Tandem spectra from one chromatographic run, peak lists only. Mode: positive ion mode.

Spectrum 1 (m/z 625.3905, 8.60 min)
# Ion m/z	rel_int
455.9852	3
477.9896	5
540.0052	11
558.0155	3
622.0284	100
623.0309	24
625.3924	6

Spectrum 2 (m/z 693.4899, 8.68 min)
# Ion m/z	rel_int
133.0892	6
147.1130	5
226.2499	6
265.2523	5
268.2744	9
355.2613	20
356.2663	6
690.4338	10
690.9279	11
691.4195	6
693.4908	100

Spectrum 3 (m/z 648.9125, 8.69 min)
# Ion m/z	rel_int
133.0845	10
226.2523	9
268.2712	12
277.2108	10
645.3923	10
645.8950	20
646.4008	61
646.8937	43
647.4001	9
648.9125	100

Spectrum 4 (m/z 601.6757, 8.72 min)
# Ion m/z	rel_int
119.0488	44
233.1897	62
277.2115	43
359.2078	49
601.6706	100

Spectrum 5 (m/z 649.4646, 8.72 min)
# Ion m/z	rel_int
133.0862	5
226.2523	6
646.4032	18
646.8945	19
649.4628	100

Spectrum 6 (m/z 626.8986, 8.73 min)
# Ion m/z	rel_int
373.2668	3
524.8246	4
542.0091	5
623.0274	8
623.8917	4
624.0327	45
624.3871	8
624.8888	10
625.0304	4
625.3926	100
626.8965	36

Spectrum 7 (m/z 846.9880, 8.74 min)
# Ion m/z	rel_int
133.0816	3
144.0770	2
233.1940	5
256.8203	3
277.2052	3
407.1956	2
713.4362	5
801.4886	3
802.4812	2
814.4977	3
843.9985	5
844.4992	5
845.4630	3
846.9854	100

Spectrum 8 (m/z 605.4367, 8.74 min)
# Ion m/z	rel_int
89.0612	13
233.1900	7
254.2100	18
277.2153	8
298.2379	10
502.8109	17
602.3668	47
602.8751	23
603.3625	8
603.3963	16
603.8741	8
605.4351	100

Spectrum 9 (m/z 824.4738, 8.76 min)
# Ion m/z	rel_int
133.0869	2
177.1119	2
233.1884	5
277.2167	6
669.4130	2
713.4473	2
758.4697	3
792.4734	3
792.9779	3
801.4983	2
802.5049	2
822.0031	4
822.5013	5
824.4726	100

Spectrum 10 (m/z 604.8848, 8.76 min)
# Ion m/z	rel_int
147.0800	3
184.8909	3
254.2115	5
502.8035	6
503.3088	3
602.3702	11
602.8728	11
603.3785	5
604.8842	100

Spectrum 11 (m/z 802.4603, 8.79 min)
# Ion m/z	rel_int
117.0902	1
147.0800	2
149.0968	1
233.1882	5
277.2165	4
407.2004	1
713.4487	1
757.4714	3
758.4756	1
770.4772	2
770.9759	2
799.9807	4
800.4870	4
802.4598	100

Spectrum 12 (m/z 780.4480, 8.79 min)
# Ion m/z	rel_int
121.0637	2
133.0854	2
147.0798	1
233.1894	5
277.2138	4
423.3062	1
713.4426	2
748.4752	1
748.9609	1
757.4688	4
758.4669	2
777.9637	4
778.4648	4
780.4468	100

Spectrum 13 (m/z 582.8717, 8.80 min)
# Ion m/z	rel_int
109.1007	6
254.2117	4
277.2159	4
480.7932	7
481.2935	6
558.0176	4
580.3588	7
580.8562	6
581.2916	5
581.3649	100
582.8720	55

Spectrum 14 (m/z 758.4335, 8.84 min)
# Ion m/z	rel_int
121.0640	3
147.0806	1
165.0892	1
233.1891	4
277.2174	4
625.3917	1
669.4211	3
670.4244	1
713.4465	2
714.4498	2
726.4421	2
755.9580	2
756.4476	2
758.4341	100

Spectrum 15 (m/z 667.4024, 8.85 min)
# Ion m/z	rel_int
147.0800	3
233.1909	4
240.2728	2
277.2173	4
282.2968	2
329.2384	2
333.1919	2
523.5308	2
524.5022	9
525.5028	3
664.4648	3
664.9285	2
665.4199	2
667.4019	100

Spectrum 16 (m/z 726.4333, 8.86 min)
# Ion m/z	rel_int
89.0598	5
121.0659	4
133.0851	2
233.1909	12
277.2141	8
407.2005	3
451.2275	4
645.3852	2
669.4163	5
713.4424	6
714.4515	5
722.9022	5
723.4015	4
726.4346	100

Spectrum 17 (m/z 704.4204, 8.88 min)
# Ion m/z	rel_int
121.0672	3
233.1913	9
277.2151	7
407.2045	4
451.2268	3
495.2546	3
566.5599	4
625.3865	3
669.4243	5
670.4235	3
700.8851	3
701.4555	3
701.9573	3
704.4215	100

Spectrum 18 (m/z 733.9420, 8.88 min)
# Ion m/z	rel_int
121.0654	41
133.0863	60
177.1099	55
233.1874	77
277.2171	75
414.2981	49
625.3886	34
669.4172	85
692.3880	100
692.8943	60
693.4182	40
704.4390	46
704.9320	38
713.4463	92

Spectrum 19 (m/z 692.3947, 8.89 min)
# Ion m/z	rel_int
121.0639	1
133.0863	1
233.1884	4
277.2156	3
451.2280	1
581.3685	2
625.3921	2
651.4134	1
660.4132	1
660.9138	1
669.4203	4
670.4224	2
689.9160	1
692.3943	100

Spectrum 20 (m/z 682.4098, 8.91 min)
# Ion m/z	rel_int
121.0636	7
133.0826	2
165.0898	3
233.1887	6
259.2059	2
277.2135	5
451.2282	3
625.3954	5
669.4221	5
670.4244	4
678.8671	3
679.3748	3
680.4335	3
682.4082	100

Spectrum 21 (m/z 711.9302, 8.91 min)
# Ion m/z	rel_int
89.0574	30
133.0864	30
165.0929	37
233.1876	56
277.2158	68
278.2181	31
581.3701	32
625.3883	32
669.4180	51
670.3883	49
682.4213	61
692.5402	23
694.5735	100
695.5809	32

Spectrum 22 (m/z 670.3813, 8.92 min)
# Ion m/z	rel_int
121.0646	2
147.0788	1
165.0901	1
233.1897	5
277.2158	2
407.2023	1
493.3160	1
537.3414	1
581.3652	2
625.3935	3
626.4017	1
638.3961	1
667.9047	1
670.3810	100

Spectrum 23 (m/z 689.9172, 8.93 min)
# Ion m/z	rel_int
89.0594	35
121.0641	34
133.0833	25
147.0783	22
165.0922	33
233.1904	87
234.1907	27
277.2165	93
355.2640	100
581.3704	34
626.3994	26
660.4158	27
660.9108	50
669.4226	58

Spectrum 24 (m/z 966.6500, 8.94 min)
# Ion m/z	rel_int
254.2122	3
255.2151	1
299.2498	1
648.8694	1
670.8954	1
692.3867	1
692.8826	1
945.6648	1
946.6645	1
962.6221	1
963.6281	1
966.6496	100

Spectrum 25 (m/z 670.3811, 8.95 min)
# Ion m/z	rel_int
121.0636	1
147.0791	1
233.1891	3
234.1950	1
277.2130	2
407.2018	1
449.2877	1
493.3174	1
537.3382	1
581.3674	3
625.3938	3
638.3927	1
638.8972	2
670.3810	100

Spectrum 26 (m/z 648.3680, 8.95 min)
# Ion m/z	rel_int
147.0802	1
233.1895	3
234.1939	1
277.2183	2
407.2079	1
493.3141	1
537.3405	1
581.3669	2
582.3697	1
616.3876	2
616.8900	1
625.3926	4
626.3943	1
648.3676	100

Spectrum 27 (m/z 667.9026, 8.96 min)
# Ion m/z	rel_int
121.0639	55
147.0797	49
165.0914	50
233.1912	82
240.2703	40
277.2163	73
282.2873	35
524.5056	36
537.3409	32
581.3692	40
625.3884	100
638.3957	73
638.8939	39
651.4001	29

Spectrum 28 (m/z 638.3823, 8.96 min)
# Ion m/z	rel_int
173.0755	2
233.1875	5
407.2062	2
579.3522	2
581.3721	3
599.4349	2
601.8571	2
625.3903	9
626.3893	3
627.3975	2
635.1379	2
638.3831	100

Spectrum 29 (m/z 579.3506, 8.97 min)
# Ion m/z	rel_int
184.8854	2
233.1919	3
559.4805	2
579.3497	100

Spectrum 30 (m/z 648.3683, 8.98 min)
# Ion m/z	rel_int
121.0635	2
133.0838	1
147.0807	1
233.1880	4
277.2144	3
407.2030	1
493.3156	1
537.3398	2
581.3639	2
616.3856	2
616.8869	1
625.3925	4
626.3945	2
648.3687	100

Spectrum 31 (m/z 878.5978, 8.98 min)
# Ion m/z	rel_int
254.2110	2
255.2133	1
878.5973	100

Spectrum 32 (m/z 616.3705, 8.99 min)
# Ion m/z	rel_int
233.1906	7
277.2145	7
331.9578	6
333.9433	7
393.9686	17
413.9808	11
415.9740	6
455.9958	9
475.9944	13
477.9878	26
540.0069	47
558.0280	11
581.3654	7
616.3708	100

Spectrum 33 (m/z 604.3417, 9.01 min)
# Ion m/z	rel_int
121.0648	1
147.0789	1
165.0896	1
233.1901	4
277.2145	2
449.2864	2
450.2946	1
493.3149	2
537.3401	2
563.3555	1
572.3590	1
581.3638	3
582.3734	1
604.3410	100

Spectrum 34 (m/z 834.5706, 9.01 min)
# Ion m/z	rel_int
254.2113	1
255.2133	1
834.5702	100

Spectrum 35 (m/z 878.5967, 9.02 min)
# Ion m/z	rel_int
254.2129	2
255.2160	1
298.2347	1
857.6160	1
875.5790	1
878.5964	100

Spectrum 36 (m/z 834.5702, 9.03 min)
# Ion m/z	rel_int
254.2128	1
255.2148	1
814.5993	1
834.5708	100

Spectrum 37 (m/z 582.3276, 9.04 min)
# Ion m/z	rel_int
121.0642	1
147.0806	1
233.1897	3
277.2148	1
405.2585	1
449.2873	2
450.2907	1
475.3053	1
493.3142	3
537.3395	5
538.3500	1
563.3552	1
579.3439	1
582.3286	100

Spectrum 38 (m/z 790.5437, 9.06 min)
# Ion m/z	rel_int
254.2122	1
537.3445	1
790.5444	100

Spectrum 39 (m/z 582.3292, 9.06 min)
# Ion m/z	rel_int
121.0656	1
164.9207	4
233.1888	3
277.2145	2
354.0856	1
449.2920	3
475.2976	2
493.3143	4
526.2712	1
537.3421	5
538.3417	1
550.3447	2
558.0141	1
582.3286	100

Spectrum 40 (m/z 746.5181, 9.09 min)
# Ion m/z	rel_int
746.3592	1
746.5188	100

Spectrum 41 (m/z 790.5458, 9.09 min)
# Ion m/z	rel_int
164.9202	1
222.8812	1
254.2106	1
255.2127	1
790.5448	100

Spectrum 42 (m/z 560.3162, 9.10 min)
# Ion m/z	rel_int
121.0602	2
147.0806	3
149.0967	3
184.8902	3
233.1896	6
343.0262	2
449.2892	5
493.3094	3
519.3315	2
537.3358	5
538.3408	4
560.3140	100

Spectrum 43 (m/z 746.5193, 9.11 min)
# Ion m/z	rel_int
746.5182	100

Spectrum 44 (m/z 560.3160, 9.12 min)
# Ion m/z	rel_int
149.0927	4
184.8942	6
233.1916	7
240.2687	3
242.8449	3
277.2126	5
345.0211	6
449.2960	5
493.3151	4
537.3543	3
538.3437	4
557.4591	3
560.3135	100

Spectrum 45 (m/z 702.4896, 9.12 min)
# Ion m/z	rel_int
449.2932	1
702.4926	100

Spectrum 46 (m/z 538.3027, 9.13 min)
# Ion m/z	rel_int
97.0986	9
142.0253	10
184.8884	28
242.8436	10
281.2874	9
282.2791	43
299.3027	12
538.3038	100

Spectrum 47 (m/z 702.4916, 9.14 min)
# Ion m/z	rel_int
449.2901	1
702.4916	100

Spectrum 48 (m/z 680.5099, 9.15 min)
# Ion m/z	rel_int
142.9380	22
254.2114	100
255.2144	9
298.2384	22
312.2914	6
386.2190	8
498.3413	31
499.3447	9
536.5400	22
537.5441	6
538.5230	17
568.3795	5
643.4227	4
680.5065	9

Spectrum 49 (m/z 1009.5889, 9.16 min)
# Ion m/z	rel_int
147.0809	2
233.1889	2
277.2138	2
278.2206	2
449.2852	2
666.6414	2
702.4825	2
1009.5890	100

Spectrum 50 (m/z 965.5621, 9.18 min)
# Ion m/z	rel_int
140.0699	1
277.2155	2
901.5958	2
965.5644	100

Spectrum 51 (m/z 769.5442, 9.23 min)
# Ion m/z	rel_int
164.9207	1
259.0780	1
401.2997	4
402.2998	3
769.5437	100

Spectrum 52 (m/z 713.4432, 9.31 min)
# Ion m/z	rel_int
272.2537	3
401.3004	4
427.3180	4
694.5906	3
695.5917	3
710.1598	16
710.5292	3
711.1666	9
713.4470	100

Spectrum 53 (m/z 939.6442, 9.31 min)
# Ion m/z	rel_int
227.2003	3
228.2022	2
695.5220	1
769.5431	6
770.5452	3
939.6385	100

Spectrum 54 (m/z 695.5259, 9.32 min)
# Ion m/z	rel_int
322.2398	1
342.7688	2
357.2803	1
395.2509	2
401.3004	1
693.4756	2
695.5216	100

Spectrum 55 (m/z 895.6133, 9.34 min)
# Ion m/z	rel_int
133.0840	1
227.1992	3
228.1972	2
233.1879	1
717.5089	1
892.6550	1
895.6107	100

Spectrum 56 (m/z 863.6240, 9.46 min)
# Ion m/z	rel_int
266.2863	5
308.3065	6
309.2801	2
310.2815	2
695.5287	3
697.5454	2
807.5685	2
808.5673	3
861.6013	2
863.6223	100

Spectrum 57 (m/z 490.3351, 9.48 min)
# Ion m/z	rel_int
80.9504	7
128.9527	9
184.8905	8
208.0420	24
381.1951	9
487.3486	6
490.3364	100

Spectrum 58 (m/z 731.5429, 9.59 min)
# Ion m/z	rel_int
268.3038	2
357.2802	5
412.2891	2
413.1795	3
728.4401	2
729.4245	3
731.5428	100

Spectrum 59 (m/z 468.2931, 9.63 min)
# Ion m/z	rel_int
208.0422	61
209.0487	16
210.0368	5
234.0520	4
235.0607	4
248.0763	4
263.1017	4
276.1064	6
302.1136	4
331.1695	4
332.1650	5
400.2308	12
466.5288	3
468.2926	100

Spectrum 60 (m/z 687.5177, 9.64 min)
# Ion m/z	rel_int
95.0854	3
147.0618	3
208.8899	3
299.2577	5
357.2791	9
625.4246	6
685.3886	3
685.4329	4
685.9578	3
687.5168	100

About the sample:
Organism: Homo sapiens
Acquired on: maXis
Preparation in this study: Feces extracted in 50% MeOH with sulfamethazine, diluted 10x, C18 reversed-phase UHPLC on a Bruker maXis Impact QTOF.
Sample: material: feces; treatment: with buffer; extract: 50% methanol; clinical group: HIV infection with opioid and methamphetamine addiction; method: C18 RP-UHPLC, Bruker maXis Impact
Dataset: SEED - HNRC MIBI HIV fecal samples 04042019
